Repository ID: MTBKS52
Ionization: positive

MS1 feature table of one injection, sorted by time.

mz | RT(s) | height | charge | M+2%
245.891 | 915 | 4.3e1 | - | -
186.985 | 915 | 4.2e1 | - | -
603.573 | 915 | 1.4e1 | - | -
508.278 | 915 | 2.2e1 | - | -
644.626 | 915 | 2.2e1 | - | -
561.537 | 915 | 2.1e1 | - | -
511.527 | 915 | 1.6e1 | - | -
594.617 | 916 | 3.7e1 | - | -
576.552 | 916 | 3.0e1 | - | -
308.302 | 916 | 2.8e1 | - | -
650.663 | 916 | 2.4e1 | - | -
563.547 | 916 | 2.0e1 | - | -
156.998 | 916 | 1.8e1 | - | -
185.996 | 916 | 1.5e1 | - | -
182.200 | 916 | 1.4e1 | - | -
598.620 | 916 | 1.2e1 | - | -
631.597 | 916 | 1.1e1 | - | -
100.016 | 916 | 5.5e1 | - | -
537.541 | 916 | 2.2e1 | - | -
553.566 | 916 | 2.1e1 | - | -
597.629 | 916 | 1.6e1 | - | -
575.568 | 916 | 1.4e1 | - | -
186.990 | 917 | 4.6e1 | - | -
522.515 | 917 | 3.7e1 | - | -
453.805 | 917 | 3.1e1 | - | -
589.561 | 917 | 1.6e1 | - | -
552.555 | 917 | 3.5e1 | - | -
508.294 | 917 | 1.9e1 | - | -
101.968 | 917 | 1.4e1 | - | -
592.285 | 918 | 3.0e1 | - | -
606.599 | 918 | 2.6e1 | - | -
559.145 | 918 | 2.3e1 | - | -
574.559 | 918 | 2.3e1 | - | -
644.632 | 918 | 1.8e1 | - | -
470.487 | 918 | 1.2e1 | - | -
583.215 | 918 | 1.0e1 | - | -
513.530 | 918 | 1.0e1 | - | -
556.488 | 918 | 9.0e0 | - | -
215.897 | 918 | 7.5e0 | - | -
538.537 | 918 | 4.2e1 | - | -
536.527 | 918 | 3.7e1 | - | -
604.596 | 918 | 2.8e1 | - | -
523.497 | 918 | 1.3e1 | - | -
170.099 | 918 | 9.1e0 | - | -
592.590 | 919 | 3.1e1 | - | -
588.552 | 919 | 3.0e1 | - | -
638.661 | 919 | 2.4e1 | - | -
630.604 | 919 | 2.0e1 | - | -
572.532 | 919 | 1.8e1 | - | -
715.196 | 919 | 1.7e1 | - | -
591.284 | 919 | 1.1e1 | - | -
620.626 | 919 | 4.1e1 | - | -
142.997 | 919 | 3.8e1 | - | -
138.981 | 919 | 3.3e1 | - | -
270.291 | 919 | 3.2e1 | - | -
624.654 | 919 | 2.6e1 | - | -
674.671 | 919 | 1.6e1 | - | -
668.647 | 919 | 1.0e1 | - | -
687.648 | 919 | 9.1e0 | - | -
677.702 | 919 | 9.1e0 | - | -
111.285 | 919 | 8.1e0 | - | -
521.510 | 920 | 1.2e1 | - | -
615.582 | 920 | 1.2e1 | - | -
111.898 | 920 | 9.1e0 | - | -
245.887 | 920 | 4.4e1 | - | -
578.570 | 920 | 3.7e1 | - | -
534.515 | 920 | 3.6e1 | - | -
590.568 | 920 | 3.3e1 | - | -
113.521 | 920 | 1.8e1 | - | -
666.678 | 920 | 1.8e1 | - | -
167.992 | 920 | 1.4e1 | - | -
117.964 | 921 | 2.5e1 | - | -
241.891 | 921 | 1.8e1 | - | -
609.622 | 921 | 1.6e1 | - | -
543.203 | 921 | 1.1e1 | - | -
510.513 | 921 | 4.9e1 | - | -
564.563 | 921 | 4.2e1 | - | -
506.481 | 921 | 2.2e1 | - | -
634.628 | 921 | 2.1e1 | - | -
286.913 | 921 | 2.1e1 | - | -
638.674 | 921 | 1.9e1 | - | -
586.544 | 921 | 1.4e1 | - | -
596.616 | 922 | 2.6e1 | - | -
552.560 | 922 | 4.2e1 | - | -
140.970 | 922 | 3.2e1 | - | -
635.640 | 922 | 1.7e1 | - | -
470.478 | 922 | 1.0e1 | - | -
338.351 | 923 | 3.9e1 | - | -
632.630 | 923 | 3.6e1 | - | -
467.279 | 923 | 1.9e1 | - | -
494.813 | 923 | 1.8e1 | - | -
514.534 | 923 | 1.5e1 | - | -
690.700 | 923 | 1.4e1 | - | -
515.415 | 923 | 1.2e1 | - | -
582.608 | 923 | 3.5e1 | - | -
648.647 | 923 | 3.3e1 | - | -
542.567 | 923 | 2.0e1 | - | -
137.977 | 923 | 1.6e1 | - | -
113.965 | 923 | 1.1e1 | - | -
284.923 | 924 | 4.9e1 | - | -
369.308 | 924 | 3.7e1 | - | -
494.493 | 924 | 2.5e1 | - | -
535.515 | 924 | 1.8e1 | - | -
634.643 | 924 | 3.4e1 | - | -
616.600 | 924 | 2.8e1 | - | -
927.251 | 924 | 1.3e1 | - | -
167.995 | 924 | 1.2e1 | - | -
604.588 | 925 | 3.8e1 | - | -
551.536 | 925 | 1.8e1 | - | -
313.916 | 925 | 1.7e1 | - | -
244.894 | 925 | 1.4e1 | - | -
273.170 | 925 | 1.1e1 | - | -
608.620 | 925 | 3.1e1 | - | -
520.492 | 925 | 2.6e1 | - | -
498.506 | 925 | 2.3e1 | - | -
593.578 | 925 | 1.7e1 | - | -
676.690 | 926 | 2.7e1 | - | -
182.203 | 926 | 1.9e1 | - | -
541.565 | 926 | 1.7e1 | - | -
354.941 | 926 | 1.2e1 | - | -
596.607 | 926 | 3.7e1 | - | -
579.571 | 926 | 2.5e1 | - | -
565.558 | 926 | 2.4e1 | - | -
103.963 | 926 | 2.1e1 | - | -
347.316 | 926 | 9.1e0 | - | -
585.623 | 926 | 9.1e0 | - | -
636.652 | 927 | 4.1e1 | - | -
138.982 | 927 | 2.9e1 | - | -
480.465 | 927 | 2.0e1 | - | -
494.821 | 927 | 1.7e1 | - | -
125.977 | 927 | 1.0e1 | - | -
563.563 | 927 | 2.7e1 | - | -
588.549 | 927 | 2.7e1 | - | -
453.801 | 927 | 2.1e1 | - | -
651.657 | 927 | 1.7e1 | - | -
178.994 | 927 | 1.1e1 | - | -
657.619 | 927 | 1.1e1 | - | -
145.964 | 928 | 4.5e1 | - | -
606.614 | 928 | 4.4e1 | - | -
549.526 | 928 | 2.8e1 | - | -
525.529 | 928 | 2.4e1 | - | -
256.932 | 928 | 1.4e1 | - | -
495.488 | 928 | 1.3e1 | - | -
513.529 | 928 | 1.2e1 | - | -
522.509 | 928 | 4.5e1 | - | -
576.553 | 928 | 4.1e1 | - | -
660.658 | 928 | 2.5e1 | - | -
572.535 | 928 | 2.3e1 | - | -
686.675 | 928 | 2.2e1 | - | -
661.651 | 928 | 1.8e1 | - | -
538.543 | 929 | 5.3e1 | - | -
536.531 | 929 | 4.3e1 | - | -
565.572 | 929 | 2.5e1 | - | -
633.623 | 929 | 2.4e1 | - | -
672.653 | 929 | 2.0e1 | - | -
504.468 | 929 | 1.9e1 | - | -
110.024 | 929 | 1.8e1 | - | -
625.619 | 929 | 1.3e1 | - | -
247.891 | 929 | 1.2e1 | - | -
113.518 | 929 | 9.2e0 | - | -
144.989 | 930 | 5.4e1 | - | -
146.988 | 930 | 3.4e1 | - | -
632.617 | 930 | 3.4e1 | - | -
650.679 | 930 | 2.9e1 | - | -
648.657 | 930 | 2.9e1 | - | -
166.001 | 930 | 2.4e1 | - | -
149.029 | 930 | 1.0e1 | - | -
564.560 | 930 | 5.2e1 | - | -
223.995 | 930 | 4.5e1 | - | -
554.577 | 930 | 4.0e1 | - | -
600.574 | 930 | 2.7e1 | - | -
520.501 | 930 | 2.2e1 | - | -
586.547 | 930 | 1.8e1 | - | -
500.522 | 930 | 1.6e1 | - | -
509.494 | 930 | 1.6e1 | - | -
413.273 | 930 | 1.0e1 | - | -
608.609 | 931 | 4.4e1 | - | -
638.668 | 931 | 2.9e1 | - | -
607.597 | 931 | 1.5e1 | - | -
156.999 | 931 | 1.0e1 | - | -
636.643 | 931 | 3.9e1 | - | -
142.996 | 931 | 3.8e1 | - | -
507.277 | 931 | 3.7e1 | - | -
186.989 | 931 | 3.6e1 | - | -
676.677 | 931 | 2.2e1 | - | -
605.601 | 931 | 1.8e1 | - | -
246.884 | 931 | 1.0e1 | - | -
568.598 | 932 | 3.9e1 | - | -
317.288 | 932 | 1.9e1 | - | -
572.524 | 932 | 1.9e1 | - | -
647.641 | 932 | 1.8e1 | - | -
561.538 | 932 | 1.7e1 | - | -
680.721 | 932 | 1.5e1 | - | -
507.480 | 932 | 1.1e1 | - | -
449.289 | 932 | 8.1e0 | - | -
145.963 | 932 | 3.5e1 | - | -
101.014 | 932 | 2.4e1 | - | -
673.647 | 932 | 1.6e1 | - | -
182.194 | 932 | 1.5e1 | - | -
612.642 | 932 | 1.3e1 | - | -
